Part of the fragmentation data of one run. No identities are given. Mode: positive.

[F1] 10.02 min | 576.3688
188.0528=3; 210.0886=1; 216.1420=9; 217.1456=2; 218.1379=3; 234.1301=2; 249.1099=2; 252.1318=1; 275.1281=2; 326.1729=2; 361.2341=33; 362.2361=10; 363.2432=1; 387.2498=19; 388.2524=5; 389.2558=1; 516.3547=1; 574.3871=1; 576.3688=100

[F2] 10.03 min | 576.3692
188.0516=3; 211.1009=2; 216.1416=5; 217.1456=2; 218.1396=4; 361.2349=41; 362.2384=9; 387.2509=17; 388.2523=6; 576.3689=100

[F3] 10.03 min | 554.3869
135.0792=4; 160.0791=12; 167.0431=4; 172.1166=4; 216.1414=100; 217.1450=15; 218.1380=9; 233.1910=4; 277.2150=9; 413.2593=4

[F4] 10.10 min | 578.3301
116.0555=3; 172.1153=10; 208.1028=3; 216.1489=5; 228.1472=5; 293.0784=3; 361.2347=28; 362.2358=5; 387.2476=12; 405.2069=23; 406.2076=9; 407.2037=3; 503.2440=4; 535.2744=3; 575.4288=3; 576.3694=33; 578.3309=100

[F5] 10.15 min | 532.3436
179.1434=8; 216.1420=7; 317.2037=7; 343.2288=8; 532.3430=100

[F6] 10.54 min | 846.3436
99.0815=33; 103.0764=39; 115.0740=53; 117.0914=51; 143.1058=36; 161.1174=68; 173.1183=36; 219.1576=67; 389.2515=35; 433.2757=36; 491.3152=47; 505.3355=53; 511.3344=43; 550.3620=34; 563.3734=41; 593.3875=36; 607.4018=78; 620.4081=39; 621.4211=33; 651.4302=49; 665.4457=42; 666.4464=36; 709.4697=63; 723.4852=52; 724.4914=38; 753.4914=34; 754.4927=33; 767.5168=45; 768.5210=38; 781.5329=49; 825.5525=89; 839.5679=40; 840.5807=33; 842.5900=38; 843.5748=37; 846.3422=100

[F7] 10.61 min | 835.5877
115.0744=75; 117.0910=99; 161.1163=52; 173.1177=60; 175.1336=100; 186.1242=36; 208.1385=41; 219.1606=57; 233.1753=55; 447.2941=61; 477.3034=49; 505.3366=48; 533.3522=39; 549.3619=45; 562.3632=53; 563.3749=62; 593.3823=46; 607.4064=45; 621.4163=49; 651.4270=64; 665.4424=69; 666.4506=37; 679.4651=54; 709.4709=48; 723.4837=94; 724.5052=37; 767.5090=39; 781.5275=39; 825.5500=64; 831.3353=44; 832.0888=37; 832.8246=46; 833.0718=79; 833.3229=72; 833.8479=46; 835.5967=69

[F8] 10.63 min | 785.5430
103.0762=31; 115.0758=45; 117.0931=71; 161.1193=46; 173.1171=60; 175.1330=63; 219.1588=43; 231.1600=35; 233.1778=34; 313.1989=39; 389.2513=40; 433.2799=55; 447.2958=40; 460.3016=28; 491.3157=62; 505.3333=70; 506.3400=30; 518.8483=34; 549.3645=58; 563.3790=69; 564.3817=29; 593.3920=28; 607.4052=53; 621.4177=60; 651.4286=31; 665.4455=61; 679.4580=73; 680.4646=30; 709.4714=49; 723.4838=39; 724.4912=29; 737.5020=31; 767.5126=33; 781.5285=74; 782.5328=29; 785.5431=100

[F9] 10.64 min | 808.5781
103.0741=38; 115.0748=51; 117.0908=82; 175.1337=63; 186.1223=37; 219.1582=41; 233.1754=34; 331.2102=30; 375.2386=33; 433.2809=31; 447.2985=45; 460.2992=36; 482.3145=30; 491.3226=39; 505.3354=45; 533.3455=43; 549.3613=46; 550.3641=35; 562.3666=39; 563.3746=43; 593.3908=42; 598.4031=31; 607.4083=100; 608.4046=36; 621.4155=67; 651.4312=34; 665.4440=67; 679.4587=62; 709.4719=41; 723.4881=74; 724.4828=37; 737.5059=33; 767.5144=43; 781.5278=58; 782.5245=35; 806.0616=35

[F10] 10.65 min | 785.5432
115.0736=40; 117.0913=36; 161.1174=24; 173.1163=35; 175.1328=26; 184.0732=24; 233.1748=38; 389.2520=36; 395.2459=22; 433.2757=39; 447.2924=60; 448.2986=25; 460.3033=25; 482.3102=26; 491.3198=41; 505.3328=59; 549.3618=33; 563.3773=48; 564.3831=26; 607.4010=67; 621.4173=47; 622.4232=26; 651.4305=28; 665.4446=80; 678.4470=23; 679.4598=40; 709.4753=21; 723.4828=47; 737.5013=28; 767.5126=26; 781.5328=56; 782.5332=23; 782.9193=40; 783.5337=45; 783.7910=23; 785.5421=100

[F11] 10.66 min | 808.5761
115.0737=55; 117.0918=70; 157.1234=41; 161.1183=51; 173.1180=61; 175.1314=88; 179.1182=37; 219.1583=45; 233.1749=62; 313.1946=42; 375.2374=44; 389.2518=64; 433.2759=38; 447.2901=70; 491.3171=48; 505.3342=60; 511.3326=40; 535.3425=39; 540.3509=41; 549.3644=81; 563.3755=90; 591.3824=57; 593.3846=44; 594.3903=38; 607.4005=77; 621.4199=100; 651.4268=48; 665.4435=73; 679.4558=94; 723.4841=95; 767.5094=67; 781.5305=78; 782.5327=37; 805.5680=61; 805.8222=41; 806.8040=40

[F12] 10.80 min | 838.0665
115.0757=29; 117.0915=30; 161.1182=16; 173.1182=21; 175.1342=25; 233.1747=15; 389.2527=18; 433.2791=16; 447.2899=27; 482.3185=16; 491.3188=17; 535.3502=16; 549.3623=22; 563.3732=18; 593.3868=16; 598.3927=16; 607.4037=32; 619.4017=15; 621.4190=17; 651.4267=20; 665.4433=32; 666.4497=19; 709.4644=27; 723.4899=19; 724.4957=19; 737.4998=16; 767.5082=20; 781.5296=25; 825.5515=19; 834.3181=22; 834.5610=17; 834.8122=22; 835.3370=32; 835.8333=29; 836.3209=48; 838.0653=100

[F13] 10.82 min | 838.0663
115.0754=22; 117.0912=24; 143.1059=15; 161.1170=28; 175.1324=32; 179.1147=16; 219.1596=15; 389.2530=15; 433.2760=16; 491.3204=18; 535.3481=15; 549.3616=28; 563.3784=32; 593.3870=18; 607.4021=29; 608.4078=17; 621.4198=18; 651.4302=15; 665.4458=27; 666.4517=16; 679.4578=25; 709.4753=16; 723.4828=35; 767.5171=20; 781.5255=25; 782.5300=16; 834.3140=16; 834.5681=33; 834.8239=19; 835.0782=26; 835.3382=38; 835.5839=26; 835.8301=17; 836.0856=24; 836.3279=47; 838.0667=100

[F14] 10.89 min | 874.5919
115.0743=18; 117.0912=17; 157.1052=10; 161.1181=12; 173.1172=13; 175.1332=14; 179.1181=13; 219.1576=10; 233.1768=11; 447.2892=23; 491.3152=10; 505.3348=14; 549.3612=13; 563.3766=13; 593.3905=17; 607.4045=16; 621.4177=12; 651.4310=14; 665.4441=25; 709.4719=21; 723.4856=15; 767.5099=15; 812.5420=12; 825.5616=20; 838.0660=14; 839.5724=14; 869.5797=13; 870.8438=14; 871.3466=20; 871.5869=19; 871.8642=32; 872.1156=23; 872.3619=21; 872.6116=17; 872.8519=46; 874.5922=100

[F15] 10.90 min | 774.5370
115.0753=41; 117.0900=46; 173.1171=31; 175.1333=27; 219.1597=29; 231.1558=26; 295.2010=32; 389.2529=34; 431.2754=26; 433.2764=23; 447.2944=61; 505.3320=38; 518.8431=23; 549.3650=37; 563.3795=45; 575.3751=24; 576.3918=26; 593.3814=28; 607.4041=74; 621.4185=72; 622.4193=26; 634.4260=24; 651.4255=34; 662.4373=23; 665.4458=65; 679.4622=39; 680.4617=27; 723.4871=69; 737.4995=41; 738.5157=28; 770.7730=25; 772.2682=61; 772.5176=28; 772.7738=24; 773.0366=24; 774.5364=100

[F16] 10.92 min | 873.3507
115.0753=33; 117.0920=30; 143.1067=20; 157.1033=28; 161.1191=23; 175.1321=39; 233.1746=20; 389.2506=22; 447.2941=21; 491.3185=29; 504.3284=23; 549.3607=32; 563.3745=35; 607.4051=46; 608.4071=23; 621.4196=25; 651.4324=40; 665.4405=39; 666.4467=26; 679.4597=24; 709.4706=37; 723.4855=31; 753.4924=31; 767.5112=45; 781.5278=20; 795.5422=38; 811.5346=26; 825.5566=32; 839.5659=23; 869.5952=30; 870.3621=20; 870.5980=26; 871.0984=37; 871.3324=20; 871.5964=61; 873.3536=100

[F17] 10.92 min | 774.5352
115.0742=45; 117.0912=37; 161.1162=27; 175.1358=33; 233.1754=32; 389.2541=32; 447.2941=70; 460.3034=50; 491.3215=41; 505.3332=82; 517.3372=27; 526.3433=28; 549.3605=45; 563.3792=52; 564.3779=43; 598.3901=31; 604.4118=34; 607.4016=49; 621.4174=60; 627.4155=27; 665.4481=73; 679.4575=54; 680.4609=29; 709.4709=40; 723.4902=45; 724.4856=31; 737.5056=30; 761.2785=27; 769.2784=31; 770.7812=30; 771.0366=29; 772.2680=40; 772.5231=49; 772.7712=37; 773.0336=32; 774.5334=100

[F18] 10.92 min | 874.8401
117.0920=27; 161.1173=19; 173.1170=16; 175.1317=18; 219.1585=15; 375.2375=16; 389.2509=14; 491.3190=20; 504.3243=18; 505.3329=22; 535.3423=15; 549.3621=17; 555.3613=18; 593.3893=15; 607.4017=19; 620.4013=17; 665.4470=16; 678.4480=15; 679.4597=14; 709.4734=20; 723.4880=37; 724.4880=14; 753.5001=14; 768.5208=14; 825.5573=19; 837.8154=25; 870.5901=19; 871.0886=14; 871.5944=16; 871.8588=33; 872.1125=45; 872.3587=36; 872.6167=18; 872.8462=39; 873.1044=100; 874.8419=85

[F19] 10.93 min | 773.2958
115.0764=35; 117.0914=51; 157.1190=27; 161.1155=35; 173.1159=36; 175.1324=62; 233.1755=69; 244.1656=27; 389.2524=28; 402.2619=28; 431.2924=27; 433.2806=31; 447.2919=46; 482.3079=28; 491.3185=34; 505.3335=45; 549.3579=34; 550.3709=31; 563.3791=92; 569.3803=29; 593.3817=28; 605.4038=30; 607.4051=49; 621.4179=100; 622.4209=32; 631.4359=31; 665.4463=60; 679.4650=47; 723.4851=42; 737.4966=38; 767.5096=32; 768.5096=40; 770.2994=29; 771.0355=31; 771.5359=28; 773.2931=45

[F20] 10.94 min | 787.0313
113.0613=16; 117.0921=25; 173.1162=21; 175.1317=44; 237.1656=13; 313.1971=15; 389.2522=19; 433.2807=13; 447.2901=24; 460.2979=16; 491.3172=16; 503.3249=15; 505.3326=19; 511.3280=19; 549.3622=18; 550.3680=20; 563.3770=27; 598.3951=18; 607.4008=29; 608.4049=16; 621.4158=32; 651.4380=25; 665.4456=21; 679.4573=44; 680.4722=20; 723.4872=23; 724.4895=17; 735.4683=16; 737.4916=16; 767.5120=18; 781.2907=16; 781.5317=44; 784.2999=13; 785.0677=14; 785.2933=32; 787.0356=100

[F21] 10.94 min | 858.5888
103.0748=38; 115.0746=72; 117.0913=100; 147.1000=46; 157.1210=43; 161.1171=48; 173.1161=60; 175.1331=59; 186.1241=37; 205.1439=47; 219.1586=55; 233.1721=63; 291.2177=56; 389.2554=57; 453.2925=39; 460.2994=41; 482.3136=52; 505.3377=67; 549.3625=68; 563.3701=63; 569.8759=41; 584.3893=37; 591.3864=42; 607.4026=62; 621.4187=47; 651.4288=50; 664.4366=37; 665.4438=74; 709.4676=68; 723.4866=76; 737.4919=54; 767.5082=55; 781.5302=72; 838.0657=47; 838.5650=47; 858.5940=91

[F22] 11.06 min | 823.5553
115.0763=17; 117.0910=19; 157.1219=28; 161.1190=15; 173.1174=19; 175.1324=25; 219.1580=13; 277.1996=15; 313.2025=15; 447.2954=13; 511.8343=13; 535.3453=22; 540.3543=15; 549.3604=26; 563.3778=15; 607.4038=12; 621.4159=18; 635.4157=16; 665.4448=23; 666.4432=13; 679.4597=18; 709.4742=13; 723.4835=26; 724.4885=16; 767.5099=15; 781.5270=25; 786.7979=13; 817.8107=16; 820.3336=14; 820.8184=19; 820.9268=13; 821.0776=15; 821.3295=23; 821.5457=18; 821.8154=42; 823.5557=100

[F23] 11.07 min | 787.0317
101.0595=17; 115.0745=15; 117.0919=35; 157.1196=16; 161.1180=31; 173.1193=29; 175.1319=24; 219.1590=16; 233.1746=23; 373.2321=18; 389.2513=21; 447.2906=42; 460.2991=16; 460.8027=18; 467.3094=17; 491.3209=18; 505.3372=16; 506.3381=17; 535.3411=29; 549.3603=30; 563.3754=25; 607.4069=35; 608.4019=22; 621.4166=42; 622.4315=17; 651.4333=19; 665.4404=46; 678.4612=15; 679.4544=28; 709.4714=17; 723.4888=30; 737.5038=23; 781.5331=16; 784.5545=20; 785.2952=37; 787.0318=100

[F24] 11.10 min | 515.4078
193.1208=93; 194.1217=15; 195.1269=4; 237.1104=63; 238.1136=13; 471.4201=3; 515.4073=100

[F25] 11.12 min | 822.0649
97.0625=21; 117.0913=44; 143.1058=22; 161.1187=21; 173.1176=44; 175.1345=21; 179.1146=22; 186.1253=21; 219.1604=24; 233.1733=27; 357.2214=21; 447.2899=28; 489.3147=21; 491.3232=21; 505.3310=38; 534.3395=21; 540.3547=23; 563.3762=20; 593.3824=22; 607.4066=54; 621.4174=36; 665.4445=58; 678.4504=23; 679.4595=27; 684.4622=22; 709.4658=37; 723.4949=58; 724.4884=20; 737.4992=22; 767.5162=34; 781.5281=39; 801.5361=21; 811.5313=23; 819.3422=25; 819.4556=20; 822.0660=100

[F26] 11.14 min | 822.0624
115.0748=31; 117.0913=27; 161.1160=33; 173.1186=44; 175.1317=54; 179.1140=36; 233.1748=30; 313.1970=28; 389.2548=42; 433.2727=30; 447.2918=38; 460.3008=26; 491.3187=35; 504.3163=34; 505.3341=28; 519.3370=31; 535.3387=31; 548.3488=27; 549.3629=59; 562.3699=32; 563.3733=33; 591.3902=26; 593.3861=30; 607.4025=77; 621.4165=43; 665.4420=51; 677.4355=30; 679.4603=32; 680.4525=29; 709.4731=36; 723.4871=60; 728.4769=30; 767.5049=45; 781.5259=44; 818.3060=28; 822.0659=100

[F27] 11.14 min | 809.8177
115.0760=37; 117.0908=55; 161.1159=36; 173.1165=29; 175.1325=41; 219.1591=34; 233.1752=33; 389.2495=30; 447.2912=38; 491.3210=43; 505.3328=77; 518.3445=37; 549.3598=56; 563.3762=54; 569.8751=35; 593.3887=31; 607.4038=59; 621.4172=56; 651.4323=43; 665.4436=75; 666.4464=35; 679.4596=43; 709.4710=36; 723.4833=82; 724.4917=38; 737.5021=26; 767.5106=43; 781.5270=50; 795.5430=29; 805.8083=28; 806.8000=27; 807.0469=39; 807.3070=30; 807.5521=32; 809.8171=100

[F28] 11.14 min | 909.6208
115.0755=34; 117.0908=46; 147.0993=21; 157.1215=21; 173.1174=31; 175.1319=26; 215.1413=21; 219.1578=26; 389.2542=30; 489.3192=23; 535.3446=22; 540.3478=23; 593.3932=27; 607.4008=28; 613.4160=23; 651.4258=31; 665.4418=53; 709.4724=25; 710.4712=35; 723.4824=32; 736.4932=25; 753.5035=30; 767.5048=37; 779.5111=24; 781.5194=25; 795.5389=21; 811.5363=25; 825.5527=26; 869.5728=26; 870.5925=23; 874.5813=23; 883.5845=22; 896.3549=24; 905.8615=25; 907.3829=26; 909.6205=100

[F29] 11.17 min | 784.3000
117.0902=77; 157.0997=51; 157.1219=42; 173.1159=64; 175.1335=74; 186.1255=37; 233.1755=91; 255.1534=46; 389.2514=49; 431.2836=37; 447.2935=47; 491.3175=45; 505.3366=61; 533.3456=39; 540.3543=54; 548.3464=42; 549.3589=37; 562.3654=36; 563.3737=47; 593.3839=38; 607.4026=37; 621.4192=84; 651.4286=63; 665.4453=71; 679.4567=60; 680.4614=46; 709.4686=52; 710.4688=40; 723.4875=83; 737.5018=47; 753.4880=50; 767.5076=39; 781.5233=100; 782.5341=50; 784.3079=39

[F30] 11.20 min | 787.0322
117.0926=31; 157.1036=19; 161.1167=25; 173.1174=17; 175.1322=24; 179.1160=22; 219.1613=22; 233.1724=23; 273.1895=14; 291.2127=17; 447.2928=29; 491.3224=16; 505.3330=28; 518.3475=16; 526.3685=14; 549.3641=21; 563.3782=21; 564.3779=14; 607.4100=28; 621.4222=25; 622.4185=14; 627.4177=18; 651.4251=16; 665.4449=30; 679.4584=22; 684.4587=14; 723.4843=33; 737.4994=15; 753.4988=16; 781.0395=14; 781.5310=17; 783.5334=27; 784.2980=15; 784.5535=20; 785.2916=22; 787.0327=100

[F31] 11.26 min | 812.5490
97.0644=8; 117.0905=19; 175.1312=17; 186.1231=8; 389.2536=10; 446.2851=7; 447.2910=9; 489.3253=8; 491.3175=9; 505.3346=11; 549.3571=15; 563.3746=11; 575.3726=7; 584.3864=7; 591.3871=9; 593.3828=7; 607.4005=16; 621.4175=9; 665.4441=17; 677.4345=7; 679.4584=16; 709.4711=12; 723.4848=19; 737.5045=10; 767.5155=13; 781.5275=10; 782.5303=12; 795.5430=8; 806.8062=7; 809.5669=15; 809.8198=21; 810.0746=19; 810.3191=13; 810.5687=15; 810.8116=29; 812.5500=100

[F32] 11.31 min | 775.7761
115.0761=9; 117.0908=25; 175.1327=19; 208.1385=9; 233.1768=14; 313.1982=9; 389.2515=15; 409.2701=9; 447.2939=16; 460.3002=9; 467.3069=9; 482.3156=14; 491.3209=12; 505.3343=27; 549.3616=12; 563.3752=30; 564.3821=11; 576.3818=9; 607.4036=17; 621.4180=27; 622.4235=14; 651.4287=9; 665.4413=22; 666.4496=11; 679.4600=23; 680.4658=8; 709.4669=12; 723.4862=22; 724.4905=10; 735.4929=9; 737.5042=14; 738.5033=11; 770.2834=15; 772.2723=11; 773.3087=10; 775.7764=100

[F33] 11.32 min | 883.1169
101.0571=47; 115.0747=66; 117.0913=54; 161.1176=61; 219.1581=60; 233.1757=62; 358.2176=57; 423.2613=46; 447.2902=51; 477.3053=59; 489.3037=54; 491.3167=52; 504.3351=55; 505.3308=47; 517.3328=46; 549.3646=56; 562.3674=54; 563.3776=88; 584.3811=57; 591.3831=54; 607.4033=81; 621.4131=55; 665.4471=49; 677.4459=49; 686.4374=66; 723.4906=73; 767.5153=62; 781.5321=68; 825.5560=100; 837.8184=75; 838.3340=75; 838.5660=54; 839.5693=76; 848.8423=68; 863.3303=55; 883.1180=60

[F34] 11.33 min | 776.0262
117.0908=27; 157.1030=11; 157.1221=11; 161.1185=11; 175.1334=19; 186.1242=11; 233.1721=15; 389.2525=13; 447.2943=30; 491.3159=23; 505.3311=23; 506.3442=11; 549.3577=22; 563.3765=24; 568.3664=11; 593.3873=13; 607.3998=19; 621.4194=23; 622.4216=12; 663.4409=13; 665.4465=14; 679.4596=23; 680.4637=13; 709.4717=15; 723.4863=21; 737.4978=15; 742.4922=12; 770.2782=13; 770.5298=13; 772.2635=12; 772.5289=21; 773.3105=11; 773.5349=18; 773.8029=16; 774.2828=36; 776.0273=100

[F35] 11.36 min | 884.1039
101.0600=35; 115.0752=33; 117.0916=56; 147.1025=40; 161.1160=51; 173.1150=63; 175.1323=54; 201.1472=33; 205.1398=42; 219.1585=50; 358.2200=51; 402.2496=36; 482.3055=39; 489.3134=37; 504.3265=31; 505.3388=35; 550.3671=48; 562.3631=47; 563.3705=34; 584.3835=45; 592.3740=35; 598.3968=38; 607.3951=59; 620.9093=46; 621.4123=31; 635.4165=33; 651.4290=33; 665.4510=76; 695.4521=31; 709.4642=42; 723.4821=100; 781.5262=37; 812.8141=33; 825.5511=35; 870.5827=43; 884.1107=96

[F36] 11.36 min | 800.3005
115.0746=24; 117.0924=47; 157.1201=29; 173.1182=30; 175.1307=45; 233.1753=24; 389.2498=42; 447.2907=47; 475.3201=24; 491.3165=32; 533.3468=32; 549.3655=40; 562.3679=27; 563.3746=44; 564.3766=35; 575.3693=24; 607.4028=44; 621.4207=39; 665.4434=52; 666.4462=37; 679.4580=46; 709.4760=31; 723.4842=60; 737.4972=34; 767.5114=29; 781.5245=49; 782.5289=25; 796.5365=44; 797.3085=26; 797.5406=36; 797.7880=100; 798.0358=65; 798.1954=25; 798.2820=72; 798.5475=68; 800.3021=86

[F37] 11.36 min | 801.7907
117.0912=100; 161.1154=30; 175.1347=61; 233.1765=38; 375.2339=33; 389.2519=24; 447.2902=35; 491.3184=54; 505.3307=55; 540.3511=32; 547.3532=25; 549.3580=49; 563.3726=44; 564.3789=26; 598.3996=27; 607.3989=33; 608.4038=25; 621.4171=43; 622.4145=25; 665.4409=45; 679.4559=36; 680.4611=23; 691.4583=26; 709.4683=27; 723.4842=62; 767.5050=42; 781.5204=51; 786.7917=32; 795.5402=27; 797.7930=41; 798.0349=45; 798.2864=32; 798.5397=37; 799.8038=29; 800.0594=72; 801.7888=84

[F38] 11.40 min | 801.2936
115.0743=17; 117.0913=14; 161.1170=14; 173.1164=14; 175.1331=20; 179.1150=16; 233.1759=31; 389.2497=18; 447.2942=21; 475.3102=14; 491.3224=20; 505.3350=27; 518.3452=15; 540.3608=19; 549.3614=26; 563.3808=25; 607.4059=25; 621.4186=28; 622.4200=17; 665.4435=29; 679.4572=15; 680.4641=13; 714.4710=22; 723.4853=30; 737.5012=21; 781.5279=25; 782.5255=13; 786.5271=16; 786.7662=17; 797.5461=30; 797.7916=45; 798.0387=29; 798.2956=19; 798.5444=35; 798.8002=24; 801.2943=100

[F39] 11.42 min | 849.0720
103.0742=14; 115.0756=13; 117.0913=20; 161.1167=8; 175.1325=13; 219.1593=12; 389.2493=8; 433.2825=9; 447.2879=12; 491.3179=11; 505.3341=17; 562.3650=10; 563.3736=12; 584.3913=11; 593.3857=11; 607.4033=13; 621.4166=11; 651.4254=17; 665.4487=22; 666.4424=9; 679.4628=12; 695.4512=8; 709.4707=19; 723.4881=13; 737.5027=10; 767.5084=14; 781.5313=11; 812.2941=8; 825.5596=11; 846.1140=11; 846.3425=27; 846.5961=22; 846.8445=13; 847.0911=12; 847.3341=28; 849.0741=100

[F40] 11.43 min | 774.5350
115.0750=24; 117.0898=32; 219.1557=36; 233.1733=30; 389.2549=38; 390.2549=25; 433.2783=37; 447.2934=66; 448.2993=25; 460.2998=43; 489.3250=29; 491.3167=35; 505.3340=52; 506.3391=25; 549.3597=32; 562.3599=34; 563.3763=56; 564.3806=27; 607.4039=37; 621.4171=42; 665.4423=53; 666.4514=28; 679.4597=73; 680.4679=26; 681.4660=28; 723.4879=72; 724.4827=37; 737.4993=47; 738.5021=31; 767.5112=42; 770.2717=29; 770.7652=24; 772.2628=28; 772.5237=40; 772.7719=40; 774.5328=100

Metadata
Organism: Cyanobacteria
Instrument: maXis
Study: Cyanobacteria Plate 32 33 34
